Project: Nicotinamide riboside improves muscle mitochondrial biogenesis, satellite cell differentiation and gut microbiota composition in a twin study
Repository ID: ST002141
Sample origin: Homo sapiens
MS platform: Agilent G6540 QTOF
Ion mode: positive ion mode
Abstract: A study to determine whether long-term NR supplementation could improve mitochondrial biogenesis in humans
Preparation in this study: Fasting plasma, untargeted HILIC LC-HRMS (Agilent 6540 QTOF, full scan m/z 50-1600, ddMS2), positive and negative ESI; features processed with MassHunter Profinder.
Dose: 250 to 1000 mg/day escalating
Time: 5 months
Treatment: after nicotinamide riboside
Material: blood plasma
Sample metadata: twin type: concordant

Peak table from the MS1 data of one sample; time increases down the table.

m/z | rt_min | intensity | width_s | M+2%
762.589 | 1.55 | 3.9e2 | 11 | -
568.294 | 1.55 | 3.9e2 | 7 | -
584.261 | 1.55 | 3.7e2 | 7 | -
289.290 | 1.55 | 3.7e2 | 8 | -
244.191 | 1.56 | 1.3e3 | 10 | -
985.627 | 1.56 | 4.8e2 | 3 | -
475.284 | 1.56 | 4.8e2 | 4 | -
145.076 | 1.56 | 3.9e2 | 7 | -
396.361 | 1.56 | 3.8e2 | 5 | -
354.339 | 1.56 | 3.7e2 | 7 | -
935.609 | 1.57 | 1.4e3 | 3 | -
506.264 | 1.57 | 9.3e2 | 4 | -
168.120 | 1.57 | 5.6e2 | 7 | -
450.302 | 1.57 | 5.5e2 | 4 | -
188.072 | 1.57 | 5.1e2 | 4 | -
786.977 | 1.57 | 4.6e2 | 2 | -
111.091 | 1.57 | 4.0e2 | 5 | -
172.096 | 1.57 | 3.7e2 | 6 | -
364.343 | 1.58 | 1.5e3 | 7 | -
238.189 | 1.58 | 4.1e2 | 5 | -
312.328 | 1.59 | 7.2e2 | 4 | -
312.154 | 1.61 | 5.7e2 | 4 | -
466.292 | 1.62 | 1.4e3 | 4 | -
336.312 | 1.62 | 9.6e2 | 4 | -
414.210 | 1.62 | 8.0e2 | 4 | -
585.229 | 1.62 | 8.0e2 | 4 | -
628.493 | 1.62 | 6.8e2 | 5 | -
409.371 | 1.62 | 6.7e2 | 46 | -
343.993 | 1.62 | 6.7e2 | 3 | -
378.322 | 1.62 | 6.3e2 | 8 | -
540.366 | 1.62 | 5.4e2 | 5 | -
243.207 | 1.62 | 5.2e2 | 14 | -
157.169 | 1.62 | 3.7e2 | 12 | -
337.142 | 1.63 | 1.0e3 | 31 | -
279.132 | 1.63 | 8.4e2 | 4 | -
469.393 | 1.63 | 7.4e2 | 16 | -
114.089 | 1.64 | 9.7e2 | 16 | -
371.166 | 1.64 | 8.8e2 | 2 | -
528.426 | 1.64 | 4.5e2 | 10 | -
732.544 | 1.64 | 4.2e2 | 5 | -
454.330 | 1.65 | 8.1e2 | 4 | -
234.221 | 1.65 | 5.5e2 | 13 | -
679.510 | 1.65 | 5.4e2 | 23 | -
585.475 | 1.65 | 4.7e2 | 18 | -
312.158 | 1.66 | 5.5e2 | 11 | -
266.109 | 1.66 | 5.0e2 | 7 | -
174.127 | 1.66 | 4.0e2 | 4 | -
428.333 | 1.67 | 6.9e2 | 4 | -
466.329 | 1.68 | 1.7e3 | 6 | -
212.144 | 1.68 | 1.4e3 | 10 | -
336.319 | 1.68 | 7.0e2 | 5 | -
111.056 | 1.68 | 5.8e2 | 11 | -
227.175 | 1.69 | 1.2e3 | 16 | -
777.695 | 1.69 | 4.8e2 | 3 | -
209.162 | 1.69 | 3.9e2 | 7 | -
398.369 | 1.69 | 3.7e2 | 6 | -
208.170 | 1.70 | 5.2e2 | 7 | -
251.155 | 1.70 | 5.1e2 | 6 | -
170.128 | 1.70 | 4.5e2 | 10 | -
62.929 | 1.70 | 4.5e2 | 10 | -
352.320 | 1.70 | 4.1e2 | 13 | -
257.224 | 1.71 | 7.7e2 | 5 | -
193.142 | 1.71 | 5.2e2 | 11 | -
153.137 | 1.71 | 4.1e2 | 11 | -
267.134 | 1.72 | 1.3e3 | 5 | -
351.330 | 1.72 | 6.8e2 | 18 | -
707.491 | 1.72 | 6.4e2 | 23 | -
213.196 | 1.72 | 6.2e2 | 34 | -
154.073 | 1.72 | 5.6e2 | 5 | -
486.295 | 1.72 | 5.2e2 | 3 | -
358.095 | 1.72 | 4.5e2 | 12 | -
130.098 | 1.72 | 4.0e2 | 4 | -
340.351 | 1.72 | 3.8e2 | 13 | -
762.588 | 1.72 | 3.8e2 | 4 | -
147.985 | 1.72 | 3.7e2 | 3 | -
464.313 | 1.73 | 1.2e3 | 5 | -
548.276 | 1.73 | 1.0e3 | 4 | -
485.358 | 1.73 | 5.6e2 | 4 | -
283.176 | 1.73 | 4.7e2 | 13 | -
139.051 | 1.73 | 4.7e2 | 6 | -
243.184 | 1.74 | 2.0e3 | 3 | -
199.132 | 1.74 | 7.7e2 | 10 | -
122.081 | 1.74 | 7.2e2 | 13 | -
239.147 | 1.74 | 6.0e2 | 6 | -
494.807 | 1.74 | 5.2e2 | 13 | -
245.191 | 1.74 | 4.7e2 | 5 | -
425.367 | 1.75 | 8.4e2 | 19 | -
421.242 | 1.75 | 5.5e2 | 4 | -
361.274 | 1.75 | 4.4e2 | 4 | -
358.090 | 1.75 | 4.4e2 | 13 | -
524.274 | 1.76 | 1.3e3 | 4 | -
183.112 | 1.76 | 1.0e3 | 3 | -
534.317 | 1.76 | 8.6e2 | 7 | -
227.155 | 1.76 | 6.7e2 | 5 | -
309.297 | 1.76 | 5.2e2 | 9 | -
339.345 | 1.77 | 1.6e3 | 33 | -
439.385 | 1.77 | 1.1e3 | 9 | -
513.236 | 1.77 | 7.4e2 | 3 | -
159.069 | 1.77 | 6.1e2 | 2 | -
204.066 | 1.77 | 5.4e2 | 5 | -
175.086 | 1.77 | 4.7e2 | 3 | -
201.159 | 1.77 | 4.7e2 | 2 | -
540.240 | 1.77 | 4.6e2 | 6 | -
319.287 | 1.77 | 3.7e2 | 5 | -
221.093 | 1.78 | 1.9e3 | 4 | -
265.082 | 1.78 | 1.8e3 | 3 | -
504.306 | 1.78 | 1.3e3 | 5 | -
191.081 | 1.78 | 1.0e3 | 3 | -
214.179 | 1.78 | 5.3e2 | 13 | -
219.076 | 1.78 | 5.1e2 | 4 | -
133.052 | 1.78 | 4.6e2 | 4 | -
132.080 | 1.78 | 4.2e2 | 5 | -
482.325 | 1.79 | 2.0e3 | 4 | -
440.383 | 1.79 | 6.2e2 | 21 | -
460.281 | 1.80 | 9.9e2 | 4 | -
528.300 | 1.80 | 6.0e2 | 4 | -
708.491 | 1.80 | 4.3e2 | 14 | -
462.258 | 1.80 | 3.7e2 | 7 | -
101.108 | 1.81 | 7.4e2 | 3 | -
761.593 | 1.81 | 5.4e2 | 5 | -
199.180 | 1.81 | 4.9e2 | 5 | -
141.101 | 1.81 | 4.3e2 | 10 | -
195.185 | 1.81 | 4.2e2 | 18 | -
174.124 | 1.81 | 4.0e2 | 7 | -
302.196 | 1.82 | 7.1e2 | 10 | -
195.148 | 1.82 | 5.5e2 | 5 | -
410.347 | 1.82 | 4.7e2 | 26 | -
281.114 | 1.82 | 4.4e2 | 3 | -
115.085 | 1.82 | 3.8e2 | 7 | -
557.441 | 1.83 | 7.3e2 | 9 | -
300.203 | 1.83 | 5.5e2 | 2 | -
472.375 | 1.83 | 4.0e2 | 9 | -
279.172 | 1.84 | 9.4e2 | 4 | -
333.299 | 1.84 | 7.4e2 | 29 | -
90.935 | 1.84 | 6.0e2 | 15 | -
501.281 | 1.84 | 5.7e2 | 6 | -
283.178 | 1.84 | 5.5e2 | 6 | -
181.132 | 1.84 | 4.5e2 | 4 | -
184.073 | 1.84 | 4.5e2 | 9 | -
243.208 | 1.84 | 4.3e2 | 6 | -
453.341 | 1.84 | 4.3e2 | 6 | -
173.129 | 1.85 | 8.3e2 | 6 | -
242.221 | 1.85 | 7.4e2 | 5 | -
157.133 | 1.85 | 7.3e2 | 13 | -
391.342 | 1.85 | 7.1e2 | 16 | -
672.526 | 1.85 | 6.2e2 | 6 | -
171.150 | 1.85 | 5.7e2 | 9 | -
586.450 | 1.85 | 4.7e2 | 7 | -
365.343 | 1.85 | 4.7e2 | 19 | -
147.982 | 1.85 | 4.5e2 | 6 | -
498.399 | 1.86 | 5.3e2 | 6 | -
346.132 | 1.86 | 5.2e2 | 24 | -
131.162 | 1.86 | 5.1e2 | 21 | -
206.190 | 1.86 | 3.9e2 | 5 | -
500.276 | 1.87 | 1.8e3 | 4 | -
322.281 | 1.87 | 5.5e2 | 7 | -
145.133 | 1.87 | 5.1e2 | 5 | -
337.273 | 1.88 | 6.8e2 | 4 | -
780.550 | 1.88 | 5.5e2 | 17 | -
364.308 | 1.89 | 4.7e2 | 3 | -
243.205 | 1.89 | 4.0e2 | 5 | -
133.061 | 1.89 | 3.7e2 | 2 | -
155.118 | 1.89 | 3.7e2 | 12 | -
540.366 | 1.90 | 2.1e3 | 5 | -
239.149 | 1.90 | 1.1e3 | 35 | -
181.073 | 1.90 | 8.2e2 | 7 | -
251.156 | 1.90 | 4.8e2 | 7 | -
352.326 | 1.90 | 4.6e2 | 5 | -
318.316 | 1.90 | 4.6e2 | 5 | -
287.173 | 1.90 | 3.8e2 | 4 | -
100.051 | 1.91 | 6.8e2 | 3 | -
538.350 | 1.91 | 5.7e2 | 15 | -
251.184 | 1.91 | 5.3e2 | 13 | -
421.350 | 1.91 | 4.4e2 | 13 | -
89.059 | 1.91 | 4.3e2 | 6 | -
280.239 | 1.91 | 4.1e2 | 16 | -
325.202 | 1.91 | 4.0e2 | 12 | -
626.303 | 1.92 | 1.4e3 | 4 | -
311.314 | 1.92 | 1.1e3 | 14 | -
143.154 | 1.92 | 1.0e3 | 3 | -
378.325 | 1.92 | 8.9e2 | 18 | -
708.504 | 1.92 | 7.7e2 | 4 | -
139.050 | 1.92 | 5.8e2 | 15 | -
485.355 | 1.92 | 4.4e2 | 3 | -
187.145 | 1.92 | 4.1e2 | 6 | -
476.275 | 1.93 | 1.1e3 | 5 | -
530.325 | 1.93 | 8.6e2 | 5 | -
262.253 | 1.93 | 8.0e2 | 7 | -
383.397 | 1.93 | 6.9e2 | 4 | -
199.130 | 1.93 | 6.4e2 | 12 | -
761.585 | 1.93 | 5.4e2 | 12 | -
309.297 | 1.93 | 4.5e2 | 16 | -
200.165 | 1.93 | 4.2e2 | 9 | -
181.169 | 1.93 | 4.1e2 | 5 | -
344.228 | 1.94 | 4.9e2 | 6 | -
340.352 | 1.94 | 4.1e2 | 9 | -
300.198 | 1.94 | 3.9e2 | 6 | -
336.316 | 1.95 | 7.9e2 | 17 | -
234.221 | 1.95 | 6.5e2 | 21 | -
565.566 | 1.95 | 5.9e2 | 21 | -
